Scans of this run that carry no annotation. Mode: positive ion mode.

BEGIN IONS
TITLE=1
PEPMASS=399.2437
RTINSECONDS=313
83.0543 9
98.9551 47
101.0675 28
124.9738 22
142.9867 39
199.0542 100
200.0576 6
243.0848 4
299.1496 21
300.1538 3
381.2480 6
END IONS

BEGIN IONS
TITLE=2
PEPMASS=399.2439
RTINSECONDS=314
76.0430 4
79.0208 4
81.0383 4
83.0540 18
86.0675 4
87.0142 6
95.0557 4
97.0715 5
98.9552 84
101.0673 36
104.0429 4
107.0569 5
124.9738 30
133.0399 6
135.0906 6
142.9858 48
147.0557 4
147.0930 6
184.0536 4
199.0544 100
200.0589 4
243.0813 6
299.1490 24
311.1776 4
381.2440 5
382.2516 4
383.2578 5
397.2467 7
END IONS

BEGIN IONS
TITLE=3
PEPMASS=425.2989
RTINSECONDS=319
107.0581 7
173.0753 18
183.0965 8
187.0927 7
191.0877 9
199.0930 21
201.1087 21
213.1093 8
215.1255 9
217.1047 18
227.1259 13
237.1122 10
239.1270 6
255.1237 19
263.1287 7
265.1450 28
266.1489 7
267.1602 8
281.1410 20
282.1470 7
283.1555 20
299.1535 6
389.2770 8
399.3196 7
407.2880 100
408.2917 31
409.2979 8
425.2985 22
END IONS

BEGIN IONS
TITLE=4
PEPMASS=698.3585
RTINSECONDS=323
109.0732 5
124.9740 30
133.0746 5
184.0536 5
199.0174 7
229.1270 5
238.0820 54
239.0847 12
259.1920 5
261.2080 6
264.0997 28
265.1019 5
275.1858 7
277.2034 8
282.1112 98
283.1142 19
319.2137 5
335.2498 7
337.2640 47
338.2685 12
351.2436 15
362.0822 100
363.0858 19
405.2553 9
443.2516 9
627.4638 5
695.4206 6
698.3585 45
END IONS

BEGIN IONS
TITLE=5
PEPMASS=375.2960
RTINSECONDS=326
69.0365 7
83.0543 5
157.0786 31
159.0953 5
181.0807 5
183.0968 7
193.0825 9
194.0880 6
195.0976 25
196.1028 7
197.1132 11
207.0980 12
208.1064 13
209.1140 28
210.1194 10
211.1292 15
221.1142 14
222.1223 13
223.1311 30
224.1344 6
234.1244 14
235.1326 47
236.1376 17
249.1488 73
250.1559 68
251.1635 43
252.1681 8
375.2960 100
END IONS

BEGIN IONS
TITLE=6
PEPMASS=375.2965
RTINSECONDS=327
69.0362 14
83.0544 14
109.0725 8
157.0785 46
181.0802 10
183.0961 12
193.0796 11
195.0975 30
196.1039 10
197.1156 17
207.0984 11
208.1061 16
209.1138 43
210.1210 13
211.1302 20
221.1160 20
222.1228 17
223.1312 34
224.1341 8
234.1245 20
235.1327 75
236.1385 25
248.1403 7
249.1480 80
250.1558 87
251.1627 45
252.1685 8
375.2955 100
END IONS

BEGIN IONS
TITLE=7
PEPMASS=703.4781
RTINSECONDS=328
133.0398 1
135.0915 1
184.0532 27
185.0566 1
213.1108 1
229.1278 1
261.2062 1
333.1971 1
335.2105 6
335.2462 3
336.2163 1
337.2611 1
349.1894 2
351.2050 2
351.2431 1
353.2192 1
389.2213 1
391.2364 5
392.2441 1
407.2312 1
567.4015 6
568.4053 3
575.3841 1
589.3811 2
605.4163 1
700.4492 3
701.4614 35
703.4771 100
END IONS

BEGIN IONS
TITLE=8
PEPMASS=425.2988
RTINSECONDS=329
107.0207 12
121.0383 61
122.0415 13
157.0785 12
173.0746 21
183.0974 13
199.0938 22
201.1101 20
209.1135 15
217.1040 23
223.1321 16
227.1269 15
235.1316 14
237.1477 16
241.1433 19
255.1206 14
265.1447 20
283.1577 24
349.2804 14
363.2968 32
367.2919 14
381.3074 14
391.2933 21
395.2238 12
407.2856 14
409.3040 100
410.3086 16
425.2979 20
END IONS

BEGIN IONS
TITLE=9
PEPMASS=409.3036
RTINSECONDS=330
105.0416 37
119.0592 41
131.0601 69
133.0762 76
143.0608 52
145.0771 87
147.0930 61
157.0785 81
159.0939 64
169.0798 37
171.0957 47
183.0967 74
185.1121 51
195.0976 50
197.1123 71
209.1142 45
211.1312 52
223.1322 51
237.1472 67
238.1548 50
239.1627 43
256.1673 41
267.1599 36
363.2959 52
379.2566 39
391.2933 94
394.2794 41
409.3041 100
END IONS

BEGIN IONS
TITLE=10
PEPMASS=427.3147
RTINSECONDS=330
105.0414 48
119.0589 57
131.0600 45
133.0763 70
145.0778 100
147.0936 96
149.1088 38
157.0785 54
161.1102 39
169.0796 40
173.0750 61
173.1115 43
183.0974 50
185.1122 54
191.0877 47
195.0984 41
197.1137 58
199.1295 40
209.1137 44
211.1302 41
223.1313 44
237.1485 41
239.1632 47
267.1597 71
285.1717 48
391.2919 70
409.3036 77
427.3146 39
END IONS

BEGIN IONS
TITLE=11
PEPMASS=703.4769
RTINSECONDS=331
95.0557 1
133.0392 1
133.0625 2
135.0913 2
184.0537 12
229.1290 2
261.2070 2
269.1607 2
277.2038 1
333.1944 1
335.2094 5
335.2475 4
337.2601 1
349.1902 1
351.2049 3
353.2206 2
391.2375 3
407.2323 1
409.2480 2
529.3882 2
567.4023 12
568.4048 6
589.3797 1
629.4778 2
687.3670 1
700.4481 3
701.4614 41
703.4780 100
END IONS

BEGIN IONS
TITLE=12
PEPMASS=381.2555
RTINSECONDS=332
167.0485 2
181.0658 4
237.1329 2
251.1493 3
265.1662 3
307.2151 23
308.2186 5
321.2319 100
322.2352 20
323.2387 3
381.2556 6
END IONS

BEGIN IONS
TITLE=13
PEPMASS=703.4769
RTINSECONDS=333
135.0916 1
149.1095 1
184.0536 2
229.1266 2
243.1962 2
261.2069 3
269.1613 2
277.2029 2
333.1922 1
335.2094 4
335.2473 6
336.2511 1
343.2155 2
349.1924 1
351.2050 3
353.2204 4
391.2384 4
403.2391 18
404.2417 5
405.2463 1
409.2491 4
529.3863 4
530.3893 2
567.4034 2
629.4742 2
700.4502 3
701.4615 38
703.4766 100
END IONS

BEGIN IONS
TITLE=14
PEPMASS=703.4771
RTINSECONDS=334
149.1100 2
163.1254 1
229.1281 3
243.1976 2
261.2083 3
269.1617 2
277.2040 2
319.2143 1
333.1935 2
335.2089 3
335.2474 5
336.2527 2
349.1893 1
351.2036 4
353.2204 2
391.2373 3
403.2410 6
404.2442 2
407.2360 1
409.2459 2
489.3532 2
529.3839 5
530.3898 3
611.4678 1
629.4765 2
700.4500 3
701.4604 47
703.4764 100
END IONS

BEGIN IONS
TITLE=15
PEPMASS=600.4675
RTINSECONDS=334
89.0296 62
97.0723 17
99.0886 13
109.0742 17
121.0018 17
121.0744 20
133.0611 100
135.0914 13
147.0925 14
149.1124 13
177.0915 42
213.0352 13
247.1178 14
249.0936 23
253.1812 16
255.1997 14
261.2075 26
315.1841 13
331.2170 14
333.2314 35
335.2474 29
336.2501 16
337.2612 13
503.3313 18
583.4448 24
597.4208 15
598.3729 24
600.4662 14
END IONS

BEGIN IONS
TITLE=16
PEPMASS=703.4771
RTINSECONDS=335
149.1088 1
155.0831 1
184.0533 17
185.0569 1
229.1256 1
243.1941 2
261.2090 2
269.1586 1
277.2016 2
333.1907 2
335.2086 4
335.2482 4
336.2510 2
349.1891 2
351.2048 5
351.2400 1
353.2198 1
389.2230 2
391.2356 2
407.2339 2
409.2495 2
489.3524 2
529.3867 3
530.3882 1
629.4796 2
700.4492 5
701.4622 57
703.4771 100
END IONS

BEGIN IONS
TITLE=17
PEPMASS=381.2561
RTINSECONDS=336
85.0699 9
89.0291 29
107.0568 4
109.0729 5
121.0744 5
123.0549 6
123.0887 3
131.0599 3
133.0617 19
135.0945 3
139.0505 4
151.0510 4
151.0746 4
177.0910 10
181.0676 4
191.1591 6
195.1028 8
221.1150 5
236.1413 27
237.1443 10
262.0823 7
307.2133 22
308.2161 3
321.2315 100
322.2343 22
323.2374 3
363.2976 5
381.2574 9
END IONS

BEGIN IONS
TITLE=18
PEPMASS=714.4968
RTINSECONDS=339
95.0556 23
109.0734 28
125.0698 40
135.0923 24
137.1084 24
139.0880 29
147.0918 33
155.0846 26
163.0897 27
175.1284 22
184.0533 40
227.1126 24
229.1253 30
243.1897 23
253.1801 39
261.2061 28
275.1862 24
277.2051 36
315.2199 100
316.2239 24
333.2336 53
335.2452 34
337.2646 30
351.2437 30
403.2378 33
613.4846 33
711.4506 62
712.4528 38
END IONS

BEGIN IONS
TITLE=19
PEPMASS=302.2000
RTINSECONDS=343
93.0404 14
95.0566 14
107.0584 14
109.0731 13
121.0748 11
123.0898 19
131.0578 15
133.0754 21
143.0506 14
147.0927 22
156.0580 38
157.0679 22
170.0753 32
171.0825 31
172.0557 13
172.0925 11
173.0628 18
174.0702 11
184.0898 21
186.0702 18
200.0882 29
217.1799 11
242.1753 74
255.1944 12
270.1702 100
271.1761 23
271.2151 11
302.1992 32
END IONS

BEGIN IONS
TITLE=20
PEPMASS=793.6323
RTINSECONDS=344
89.0292 49
133.0604 100
177.0921 37
183.1916 21
184.0537 39
221.1214 23
277.2037 17
315.2213 14
315.2766 14
335.2457 18
337.2657 20
347.2475 29
349.2631 19
351.2418 16
408.3022 26
439.2776 23
465.2946 54
466.2946 19
467.3085 14
469.3264 21
481.2940 14
507.3631 16
629.4708 23
773.5718 18
774.5748 15
790.5909 43
791.4566 59
791.5893 25
END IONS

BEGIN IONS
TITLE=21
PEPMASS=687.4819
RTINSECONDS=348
271.1931 1
301.2048 1
317.2003 2
319.2147 1
331.2137 1
333.1937 2
335.2093 6
335.2446 1
336.2151 1
351.2415 1
375.2422 2
389.2227 2
391.2377 4
392.2411 1
669.4694 1
670.4778 1
684.4515 2
685.4665 32
687.4823 100
END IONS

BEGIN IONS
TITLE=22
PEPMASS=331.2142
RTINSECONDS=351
93.0403 5
95.0572 12
97.0330 5
105.0416 7
107.0570 8
109.0737 10
121.0741 6
123.0892 4
133.0402 4
133.0759 9
135.0553 6
135.0914 4
146.0792 4
149.0748 9
149.1085 7
159.0945 7
163.0887 6
173.1163 6
175.0886 6
177.0739 7
187.0944 9
189.1084 6
207.0788 5
209.1145 4
211.1315 4
227.1224 5
271.1904 5
331.2123 100
END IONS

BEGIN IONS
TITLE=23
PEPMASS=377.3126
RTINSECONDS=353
95.0561 3
105.0414 3
107.0580 7
109.0728 4
121.0752 4
123.0907 4
142.0538 5
143.0603 3
149.1091 10
155.0633 6
157.0786 100
158.0820 13
159.0941 53
160.0982 7
171.0950 11
183.0969 5
197.1147 6
209.1137 3
211.1304 7
223.1322 3
237.1487 5
249.1492 4
250.1578 3
251.1643 8
252.1720 8
253.1797 7
375.2960 4
377.3119 76
END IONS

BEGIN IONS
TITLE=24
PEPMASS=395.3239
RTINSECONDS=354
69.0363 61
83.0542 32
143.0613 28
145.0782 24
155.0635 26
157.0789 100
159.0942 32
169.0800 35
171.0952 29
183.0963 42
185.1116 34
195.0982 45
197.1135 40
199.1287 49
209.1142 47
211.1302 70
213.1463 31
223.1309 45
225.1479 32
235.1324 35
237.1477 28
249.1492 56
250.1553 49
251.1639 83
252.1691 24
253.1799 47
375.2964 53
377.3116 33
END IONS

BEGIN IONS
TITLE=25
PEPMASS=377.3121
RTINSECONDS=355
69.0364 9
105.0409 27
107.0583 8
122.0707 12
149.1087 10
157.0787 100
158.0820 15
159.0943 47
160.0983 8
171.0959 11
183.0959 12
185.1133 7
195.0981 16
197.1147 10
209.1149 18
210.1188 7
211.1290 13
223.1314 21
234.1250 10
235.1322 27
236.1351 8
249.1494 37
250.1552 32
251.1638 23
252.1720 7
253.1781 9
375.2957 53
377.3112 51
END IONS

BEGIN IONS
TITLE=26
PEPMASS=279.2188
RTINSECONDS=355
67.0193 10
79.0241 7
81.0378 17
83.0547 5
91.0249 16
93.0413 19
95.0551 28
105.0420 13
107.0581 12
109.0724 8
117.0419 6
119.0560 10
121.0768 6
123.0535 6
133.0715 6
135.0510 5
145.0754 10
147.0936 5
148.9998 13
159.0971 6
161.0605 7
180.0607 12
191.0691 6
218.1726 11
233.1151 6
235.0723 12
275.1074 5
277.1196 100
END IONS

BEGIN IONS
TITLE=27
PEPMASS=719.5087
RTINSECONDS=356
229.1246 1
277.2083 1
319.2149 1
335.2528 1
367.2364 5
368.2415 1
375.2435 1
423.2666 3
424.2692 1
449.2970 1
467.3173 1
531.3922 1
547.3624 1
587.4686 1
621.4310 1
622.4301 1
716.4761 2
717.4902 13
719.5087 100
END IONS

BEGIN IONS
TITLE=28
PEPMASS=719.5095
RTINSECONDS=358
89.0284 1
121.0767 1
133.0619 2
159.0953 1
177.0911 1
184.0530 1
313.2664 1
317.2003 1
319.2119 1
335.2482 1
367.2384 5
368.2422 1
423.2667 4
424.2709 1
491.3672 1
521.4007 1
547.3528 1
563.3590 1
587.4684 1
589.3842 1
601.5131 1
603.4587 1
621.4257 1
687.4738 1
716.4809 2
716.5429 1
717.4911 23
719.5095 100
END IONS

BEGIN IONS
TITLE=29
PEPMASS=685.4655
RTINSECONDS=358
95.0569 1
121.0748 1
163.1277 1
173.1097 1
261.2074 2
301.2032 2
315.1832 1
317.1977 4
317.2346 1
331.1782 1
333.1929 7
334.1967 2
335.2104 5
335.2453 3
351.2444 1
353.2570 3
373.2257 1
375.2416 2
389.2215 2
391.2385 3
571.4700 2
587.4645 7
588.4679 2
589.4778 2
622.0257 1
682.4379 1
683.4504 26
685.4661 100
END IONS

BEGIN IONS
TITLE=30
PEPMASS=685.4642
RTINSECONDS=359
121.0751 2
149.1079 2
159.0923 1
161.1117 2
229.1285 2
261.2076 2
301.2024 2
311.2455 2
317.1965 2
327.2449 2
331.1772 2
333.1946 9
334.1972 2
335.2112 9
335.2489 4
351.2412 2
373.2278 2
375.2432 2
388.2725 2
389.2219 3
391.2370 5
571.4699 3
587.4639 4
588.4722 2
589.4792 2
682.4362 2
683.4512 24
685.4664 100
END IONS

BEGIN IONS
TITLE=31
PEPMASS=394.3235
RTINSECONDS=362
145.0785 9
155.0630 9
157.0787 39
159.0946 15
169.0790 11
171.0958 14
183.0965 22
185.1121 13
195.0986 13
197.1138 27
199.1286 17
209.1144 14
211.1305 33
213.1458 16
223.1286 13
225.1469 24
235.1328 17
239.1642 13
249.1488 48
250.1551 42
251.1627 17
253.1806 12
268.1689 9
375.2958 100
376.2990 38
377.3100 19
379.3275 31
392.3261 13
END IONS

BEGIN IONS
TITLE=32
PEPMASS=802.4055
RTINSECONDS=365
95.0195 12
113.0328 89
114.0364 9
179.0845 6
184.0533 21
207.0834 6
247.0801 25
337.2629 12
338.2694 6
359.1373 21
371.2526 6
387.2776 10
388.2774 6
389.2601 18
391.2399 10
391.2659 9
392.3221 18
393.2364 6
393.3290 5
414.3507 7
436.3353 100
437.3377 32
471.1950 14
611.4728 6
613.4783 8
705.5109 18
706.5117 7
707.5189 16
END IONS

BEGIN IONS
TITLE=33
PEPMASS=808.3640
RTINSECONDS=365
104.0442 5
135.0177 7
184.0532 42
247.0779 23
277.2036 3
359.1390 26
360.1391 6
392.3246 12
393.2442 3
393.3251 6
395.1972 4
395.2410 3
397.1851 4
399.1919 3
400.2757 43
401.2798 3
436.3347 100
437.3375 11
467.3099 4
471.1961 14
472.1930 4
583.2507 9
613.4871 4
695.3138 4
707.5264 5
708.5294 5
806.5541 4
808.3608 8
END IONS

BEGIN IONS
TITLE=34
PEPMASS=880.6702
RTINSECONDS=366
184.0525 7
223.0761 2
339.1812 5
389.2575 3
409.2662 5
410.2676 2
414.3483 2
436.3339 58
437.1946 2
437.3401 13
438.3430 4
449.2919 3
451.3117 9
457.2202 3
462.2794 2
463.2768 13
464.2818 15
465.2940 14
466.3011 4
467.3084 100
468.3142 22
469.3174 9
491.3114 2
491.3724 2
877.5801 3
END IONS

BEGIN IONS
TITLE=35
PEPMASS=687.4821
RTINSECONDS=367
261.2079 1
317.1960 1
319.2136 1
333.1949 1
335.2092 11
336.2141 2
373.2287 1
375.2414 1
391.2383 5
392.2422 1
559.3547 1
571.4688 1
573.3730 1
575.3914 1
577.3689 2
578.3730 1
587.4641 1
588.4684 1
684.4561 3
685.4670 21
687.4820 100
END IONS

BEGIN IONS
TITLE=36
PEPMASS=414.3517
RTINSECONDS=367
69.0363 17
81.0387 17
83.0544 45
85.0702 11
95.0549 21
97.0729 44
102.0252 17
104.0416 100
105.0421 22
109.0742 16
111.0894 29
119.0571 16
121.0777 12
125.1094 10
135.0916 18
145.0772 17
147.0552 10
147.0922 13
148.0556 11
154.9873 15
157.0777 16
159.0932 9
163.1251 11
165.0665 15
241.1807 12
275.2587 17
293.2730 22
412.3275 11
END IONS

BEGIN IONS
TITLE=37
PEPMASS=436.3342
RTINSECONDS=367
81.0382 5
95.0550 9
98.9551 11
109.0714 3
121.0380 5
121.0760 3
123.0525 3
123.0901 3
126.0251 4
135.0934 3
137.0373 2
137.1053 3
147.0573 3
151.1266 2
154.9874 12
161.1112 3
173.0014 4
175.1259 2
179.1216 2
187.0937 2
245.2129 2
263.2222 4
264.2248 2
277.1740 3
280.1772 4
337.2626 18
338.2710 4
436.3335 100
END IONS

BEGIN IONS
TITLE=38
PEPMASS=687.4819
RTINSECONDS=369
317.1982 1
319.2145 1
333.1970 1
335.2097 9
336.2115 2
375.2424 2
391.2385 5
392.2437 2
547.3643 1
559.3575 1
571.4722 1
575.3956 1
577.3737 1
587.4688 1
684.4536 3
685.4672 21
687.4822 100
END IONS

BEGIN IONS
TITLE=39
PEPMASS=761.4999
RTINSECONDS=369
95.0557 3
109.0730 6
123.0902 4
133.0769 3
135.0921 4
149.1093 4
154.9879 4
155.0845 6
161.1104 3
173.0972 3
209.1352 4
229.1269 4
263.2222 7
277.2024 9
309.0957 3
337.2643 9
349.1321 4
351.2452 3
491.3693 100
492.3725 30
493.3769 4
513.3918 4
531.4023 10
545.4186 47
546.4197 17
613.4802 31
614.4860 14
615.4877 4
END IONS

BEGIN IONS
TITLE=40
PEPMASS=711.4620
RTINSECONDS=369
95.0549 13
99.0511 12
109.0745 11
121.0749 14
123.0894 10
135.0917 17
151.0882 13
161.1105 19
163.1259 13
173.1107 11
179.1230 10
243.1955 9
259.1906 16
261.2076 15
263.2242 13
277.2039 57
278.2070 9
335.2463 15
337.2635 22
351.2449 22
595.4691 17
599.5018 46
600.5095 12
611.4658 48
612.4695 23
613.4797 100
614.4844 41
615.4940 14
END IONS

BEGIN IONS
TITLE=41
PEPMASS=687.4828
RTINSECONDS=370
261.2078 1
317.2008 1
319.2137 1
333.1911 1
335.2100 10
336.2131 2
373.2292 1
375.2404 1
391.2386 5
392.2394 1
547.3629 1
589.4846 1
684.4548 2
685.4660 17
687.4818 100
END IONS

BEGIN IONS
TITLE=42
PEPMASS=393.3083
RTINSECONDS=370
69.0361 18
95.0562 23
109.0738 19
157.0787 34
183.0964 26
194.0899 18
195.0974 40
197.1131 40
207.0978 17
209.1144 88
211.1307 37
213.1101 25
215.1252 29
221.1160 53
223.1317 78
227.1262 96
228.1299 17
235.1321 32
239.1274 33
241.1433 71
249.1494 80
250.1548 34
251.1637 38
267.1605 100
291.1975 20
305.2151 36
375.2967 55
377.3120 35
END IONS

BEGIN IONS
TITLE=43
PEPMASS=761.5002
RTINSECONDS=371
109.0735 8
149.1105 6
154.9880 9
155.0839 5
209.1354 8
229.1266 7
245.2129 6
259.1929 4
263.2222 14
277.2028 13
291.2189 6
337.2649 13
349.1334 7
349.2634 4
351.2450 5
433.3042 8
491.3696 100
492.3728 34
493.3759 7
513.3895 5
531.4017 12
532.4050 7
545.4183 74
546.4207 26
547.4243 5
613.4826 42
614.4832 18
615.4924 5
END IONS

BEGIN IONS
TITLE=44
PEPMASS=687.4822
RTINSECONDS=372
89.0299 1
133.0614 1
261.2072 1
317.1981 1
319.2132 1
333.1958 1
335.2094 8
336.2136 2
375.2413 1
376.2465 1
391.2382 5
392.2401 1
573.3752 1
587.3939 1
587.4678 1
684.4552 2
685.4669 22
687.4818 100
END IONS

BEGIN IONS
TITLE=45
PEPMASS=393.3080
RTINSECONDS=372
93.0403 15
95.0564 22
157.0784 44
183.0971 15
194.0900 20
195.0963 31
197.1136 40
209.1138 72
210.1210 20
211.1304 28
213.1115 22
221.1156 57
223.1312 69
227.1258 100
228.1323 18
229.1418 15
235.1320 26
239.1257 31
241.1434 43
249.1479 59
250.1540 19
251.1638 33
263.1660 16
267.1601 73
303.2018 16
305.2143 17
375.2955 41
377.3133 48
END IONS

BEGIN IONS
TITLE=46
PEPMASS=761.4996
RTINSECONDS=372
109.0736 6
123.0900 3
149.1087 3
151.0885 3
154.9881 6
155.0841 6
159.0957 3
161.1101 3
229.1273 5
259.1898 3
263.2243 7
277.2040 11
291.2209 3
309.0978 3
337.2632 10
351.2433 5
491.3698 100
492.3740 38
493.3775 6
513.3907 3
531.3992 7
545.4187 39
546.4222 15
547.4255 3
600.5038 3
613.4822 36
614.4852 12
615.4880 4
END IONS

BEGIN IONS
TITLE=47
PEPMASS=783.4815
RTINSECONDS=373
122.0696 7
184.0532 22
439.2141 5
491.3694 4
492.3730 6
493.3717 5
513.3533 13
514.3546 5
567.4042 6
599.5002 9
611.3332 13
612.3373 5
617.4484 5
635.4630 14
636.4674 4
653.4770 6
654.4770 4
665.3766 6
667.4957 8
685.5031 100
686.5073 39
687.5068 10
715.4359 5
733.4412 10
765.4745 4
780.5165 9
781.5179 9
783.4807 60
END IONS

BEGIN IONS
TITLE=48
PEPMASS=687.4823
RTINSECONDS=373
133.0605 1
317.1976 1
319.2145 1
333.1920 1
335.2098 6
336.2137 1
373.2283 1
375.2426 1
391.2380 4
392.2415 1
547.3605 1
548.3636 1
573.3734 1
587.3942 1
587.4651 1
684.4541 2
685.4665 20
687.4816 100
END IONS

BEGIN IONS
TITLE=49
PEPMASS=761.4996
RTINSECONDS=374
95.0562 3
109.0729 7
149.1085 3
154.9875 5
155.0842 4
173.0959 3
175.1268 3
177.1050 3
209.1358 4
229.1270 5
245.2099 3
259.1915 3
263.2224 9
277.2028 10
309.0971 3
337.2641 8
351.2412 4
491.3698 100
492.3722 35
493.3756 7
531.4001 7
532.4056 3
545.4177 36
546.4229 12
547.4243 3
613.4821 32
614.4847 14
615.4959 3
END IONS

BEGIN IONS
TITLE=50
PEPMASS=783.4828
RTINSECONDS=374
105.0415 8
122.0695 8
184.0529 100
185.0566 5
277.2018 7
301.1984 5
317.2000 6
319.2112 8
337.2648 6
357.1935 5
451.3148 8
491.3685 10
492.3713 8
503.3334 6
513.3483 9
599.5042 10
611.3271 8
635.4620 10
636.4714 6
653.4802 7
667.4876 6
685.5025 80
686.5067 33
687.5161 9
779.5057 5
780.5138 21
781.5131 23
783.4799 49
END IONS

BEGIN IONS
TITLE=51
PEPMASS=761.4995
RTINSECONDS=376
81.0389 3
95.0549 4
109.0725 8
121.0741 3
149.1098 3
154.9884 5
155.0838 7
229.1270 10
259.1912 3
263.2237 10
264.2253 3
277.2028 12
319.2509 3
337.2621 12
338.2658 3
351.2426 3
491.3702 100
492.3727 34
493.3739 7
531.4012 4
545.4172 15
546.4227 5
600.5056 8
613.4803 30
614.4846 11
617.5084 3
759.5176 4
761.5082 5
END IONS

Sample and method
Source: Agaricus buckmacadooi
Acquired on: impact HD
Sample: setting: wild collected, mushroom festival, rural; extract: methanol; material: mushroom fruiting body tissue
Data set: Mount Pisgah Mushrooms 2019 Samples
